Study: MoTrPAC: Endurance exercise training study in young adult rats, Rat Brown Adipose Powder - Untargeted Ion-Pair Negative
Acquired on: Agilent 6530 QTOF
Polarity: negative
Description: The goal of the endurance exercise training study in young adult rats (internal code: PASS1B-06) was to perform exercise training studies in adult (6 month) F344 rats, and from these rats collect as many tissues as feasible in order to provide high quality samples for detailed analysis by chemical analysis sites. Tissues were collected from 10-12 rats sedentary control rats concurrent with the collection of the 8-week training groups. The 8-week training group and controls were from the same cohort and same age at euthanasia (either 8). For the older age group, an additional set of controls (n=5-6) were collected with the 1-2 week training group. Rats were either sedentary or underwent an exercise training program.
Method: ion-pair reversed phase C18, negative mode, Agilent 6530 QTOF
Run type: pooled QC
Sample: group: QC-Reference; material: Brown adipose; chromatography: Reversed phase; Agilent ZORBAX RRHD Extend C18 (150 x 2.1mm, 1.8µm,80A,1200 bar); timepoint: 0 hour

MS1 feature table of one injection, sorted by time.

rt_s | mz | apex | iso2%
432 | 657.991 | 2.1e3 | -
432 | 1026.628 | 1.9e3 | -
432 | 973.593 | 1.8e3 | -
432 | 620.050 | 1.8e3 | -
432 | 904.580 | 1.7e3 | -
432 | 1076.117 | 1.7e3 | -
432 | 1064.622 | 1.7e3 | -
433 | 726.042 | 6.3e3 | -
433 | 782.059 | 4.1e3 | -
433 | 766.086 | 2.7e3 | -
433 | 655.995 | 2.6e3 | -
433 | 962.594 | 2.2e3 | -
433 | 800.025 | 2.1e3 | -
433 | 1023.621 | 2.1e3 | -
433 | 778.038 | 2.1e3 | -
433 | 730.088 | 2.0e3 | -
433 | 924.073 | 1.9e3 | -
433 | 647.015 | 1.8e3 | -
434 | 729.014 | 1.8e3 | -
434 | 283.265 | 1.8e3 | -
436 | 436.948 | 2.4e3 | -
436 | 576.939 | 2.3e3 | -
436 | 484.976 | 2.1e3 | -
436 | 476.959 | 1.9e3 | -
437 | 540.967 | 3.1e3 | -
437 | 255.234 | 1.9e3 | -
437 | 616.937 | 1.7e3 | -
439 | 222.953 | 3.5e3 | -
439 | 319.954 | 2.8e3 | -
440 | 322.045 | 6.4e3 | -
440 | 343.970 | 3.8e3 | -
440 | 225.927 | 2.6e3 | -
440 | 443.944 | 1.8e3 | -
441 | 179.964 | 2.1e3 | -
441 | 428.947 | 1.8e3 | -
442 | 507.976 | 4.1e3 | -
442 | 407.022 | 2.0e3 | -
443 | 549.964 | 1.9e3 | -
444 | 425.973 | 5.7e3 | -
444 | 540.971 | 3.8e3 | -
444 | 301.982 | 3.5e3 | -
444 | 483.962 | 3.5e3 | -
444 | 401.963 | 2.5e3 | -
444 | 539.000 | 2.5e3 | -
444 | 558.960 | 2.3e3 | -
444 | 638.975 | 2.2e3 | -
444 | 584.951 | 2.2e3 | -
444 | 576.943 | 1.9e3 | -
445 | 115.921 | 5.4e3 | -
445 | 545.015 | 3.3e3 | -
445 | 318.981 | 2.8e3 | -
445 | 511.018 | 2.5e3 | -
445 | 358.955 | 2.5e3 | -
445 | 664.964 | 2.0e3 | -
445 | 502.962 | 2.0e3 | -
446 | 580.988 | 6.5e3 | -
446 | 680.959 | 2.9e3 | -
446 | 600.956 | 2.6e3 | -
446 | 506.004 | 2.3e3 | -
446 | 583.964 | 2.3e3 | -
446 | 477.945 | 2.0e3 | -
446 | 625.946 | 1.9e3 | -
446 | 593.017 | 1.8e3 | -
446 | 704.976 | 1.7e3 | -
447 | 556.971 | 4.7e3 | -
447 | 519.934 | 2.3e3 | -
447 | 510.945 | 2.3e3 | -
447 | 450.992 | 2.3e3 | -
447 | 374.931 | 2.0e3 | -
447 | 551.029 | 1.9e3 | -
447 | 277.182 | 1.9e3 | -
447 | 341.998 | 1.7e3 | -
448 | 546.988 | 3.2e3 | -
448 | 117.929 | 2.8e3 | -
448 | 532.994 | 2.6e3 | -
448 | 394.962 | 1.9e3 | -
448 | 468.963 | 1.8e3 | -
448 | 588.978 | 1.8e3 | -
449 | 131.945 | 3.7e3 | -
449 | 524.976 | 3.3e3 | -
449 | 423.993 | 2.8e3 | -
450 | 442.978 | 4.0e3 | -
450 | 185.007 | 3.4e3 | -
450 | 431.015 | 3.2e3 | -
450 | 540.979 | 2.6e3 | -
450 | 542.970 | 2.3e3 | -
450 | 333.015 | 2.1e3 | -
450 | 584.964 | 1.9e3 | -
450 | 606.977 | 1.9e3 | -
450 | 426.978 | 1.8e3 | -
450 | 560.949 | 1.8e3 | -
451 | 87.010 | 7.0e3 | -
451 | 187.982 | 6.1e3 | -
451 | 425.000 | 4.7e3 | -
451 | 342.996 | 4.6e3 | -
451 | 189.008 | 4.5e3 | -
451 | 466.990 | 3.8e3 | -
451 | 271.011 | 3.6e3 | -
451 | 115.997 | 3.5e3 | -
451 | 442.971 | 3.5e3 | -
451 | 349.012 | 3.4e3 | -
451 | 384.985 | 3.0e3 | -
451 | 548.990 | 3.0e3 | -
451 | 439.980 | 2.3e3 | -
451 | 360.968 | 2.1e3 | -
451 | 513.018 | 2.0e3 | -
451 | 486.967 | 2.0e3 | -
451 | 344.976 | 2.0e3 | -
451 | 644.956 | 1.6e3 | -
451 | 642.944 | 1.6e3 | -
452 | 113.023 | 4.6e3 | -
452 | 169.012 | 4.2e3 | -
452 | 103.004 | 4.1e3 | -
452 | 507.001 | 3.4e3 | -
452 | 327.000 | 3.0e3 | -
452 | 339.007 | 2.2e3 | -
452 | 421.001 | 2.2e3 | -
452 | 452.994 | 2.1e3 | -
452 | 393.015 | 2.1e3 | -
453 | 229.012 | 6.1e3 | -
453 | 171.987 | 6.0e3 | -
453 | 408.999 | 4.7e3 | -
453 | 432.112 | 4.7e3 | -
453 | 311.016 | 4.2e3 | -
453 | 244.998 | 3.2e3 | -
453 | 377.005 | 2.1e3 | -
453 | 254.966 | 1.7e3 | -
454 | 313.989 | 4.1e3 | -
454 | 435.087 | 3.5e3 | -
454 | 496.999 | 3.0e3 | -
454 | 78.960 | 1.9e3 | -
454 | 410.936 | 1.9e3 | -
454 | 417.983 | 1.7e3 | -
455 | 490.991 | 3.5e3 | -
455 | 415.003 | 3.0e3 | -
455 | 494.930 | 2.0e3 | -
455 | 566.973 | 2.0e3 | -
455 | 514.119 | 1.8e3 | -
455 | 401.959 | 1.7e3 | -
456 | 300.984 | 2.0e3 | -
456 | 621.001 | 2.0e3 | -
456 | 381.163 | 1.7e3 | -
457 | 374.993 | 6.7e3 | -
457 | 383.984 | 4.5e3 | -
457 | 604.971 | 3.1e3 | -
457 | 460.191 | 2.8e3 | -
457 | 358.960 | 2.8e3 | -
457 | 572.991 | 2.1e3 | -
457 | 341.996 | 1.9e3 | -
457 | 578.165 | 1.8e3 | -
458 | 425.973 | 6.2e3 | -
458 | 382.990 | 3.1e3 | -
458 | 510.944 | 2.2e3 | -
458 | 592.946 | 1.9e3 | -
458 | 722.951 | 1.8e3 | -
458 | 199.024 | 1.7e3 | -
458 | 292.989 | 1.6e3 | -
459 | 429.014 | 3.1e3 | -
459 | 464.015 | 2.2e3 | -
459 | 476.143 | 2.1e3 | -
459 | 179.963 | 2.0e3 | -
459 | 574.955 | 1.9e3 | -
459 | 412.932 | 1.8e3 | -
459 | 616.928 | 1.8e3 | -
460 | 372.171 | 6.3e3 | -
460 | 400.981 | 5.0e3 | -
460 | 378.188 | 3.8e3 | -
460 | 562.984 | 3.6e3 | -
460 | 390.001 | 3.4e3 | -
460 | 261.030 | 2.4e3 | -
460 | 215.185 | 2.4e3 | -
460 | 467.018 | 2.3e3 | -
460 | 607.950 | 1.8e3 | -
461 | 100.935 | 5.3e3 | -
461 | 390.144 | 4.6e3 | -
461 | 545.013 | 3.8e3 | -
461 | 538.997 | 3.4e3 | -
461 | 540.972 | 3.1e3 | -
461 | 343.032 | 2.9e3 | -
461 | 472.146 | 2.7e3 | -
461 | 282.958 | 2.7e3 | -
461 | 438.971 | 2.6e3 | -
461 | 342.000 | 2.4e3 | -
461 | 475.123 | 2.2e3 | -
461 | 499.986 | 2.1e3 | -
461 | 392.142 | 1.9e3 | -
461 | 565.964 | 1.7e3 | -
461 | 220.996 | 1.7e3 | -
462 | 587.003 | 7.7e3 | -
462 | 454.174 | 5.3e3 | -
462 | 347.012 | 5.3e3 | -
462 | 598.959 | 4.5e3 | -
462 | 546.991 | 4.3e3 | -
462 | 511.018 | 4.2e3 | -
462 | 119.948 | 3.8e3 | -
462 | 215.922 | 3.7e3 | -
462 | 464.990 | 3.3e3 | -
462 | 299.160 | 3.2e3 | -
462 | 518.952 | 2.6e3 | -
462 | 669.005 | 2.5e3 | -
